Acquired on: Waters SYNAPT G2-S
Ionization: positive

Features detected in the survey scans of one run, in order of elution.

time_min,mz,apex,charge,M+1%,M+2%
10.51,822.752,9.7e2,-,-,-
10.51,782.720,6.4e2,-,-,-
10.51,506.318,5.9e2,-,-,-
10.51,768.706,5.5e2,-,-,-
10.51,1003.734,5.5e2,-,-,-
10.51,551.502,5.4e2,-,-,-
10.51,850.780,5.4e2,-,-,-
10.51,797.743,5.1e2,-,-,-
10.51,522.385,4.6e2,-,-,-
10.51,820.733,4.5e2,-,-,-
10.51,717.505,4.4e2,-,-,-
10.51,815.709,4.1e2,-,-,-
10.51,250.177,4.1e2,-,-,-
10.51,537.487,3.9e2,-,-,-
10.51,801.686,3.8e2,-,-,-
10.51,383.313,3.8e2,-,-,-
10.51,876.810,3.7e2,-,-,-
10.51,891.667,3.6e2,-,-,-
10.51,626.660,3.4e2,-,-,-
10.51,877.803,3.4e2,-,-,-
10.51,799.678,2.8e2,-,-,-
10.51,841.717,2.8e2,-,-,-
10.53,861.670,9.0e2,-,-,-
10.53,447.402,8.8e2,-,-,-
10.53,459.270,5.9e2,-,-,-
10.53,720.522,5.0e2,-,-,-
10.53,552.634,4.6e2,-,-,-
10.53,761.563,3.9e2,-,-,-
10.53,665.390,3.4e2,-,-,-
10.53,801.626,3.3e2,-,-,-
10.53,734.536,3.2e2,-,-,-
10.53,870.741,2.9e2,-,-,-
10.55,447.406,8.5e2,-,-,-
10.55,919.705,5.1e2,-,-,-
10.55,672.534,3.6e2,-,-,-
10.55,790.649,3.3e2,-,-,-
10.57,914.676,4.3e3,1,48,16
10.57,772.612,1.4e3,1,32,16
10.57,959.711,7.8e2,1,53,-
10.57,666.637,5.6e2,1,61,-
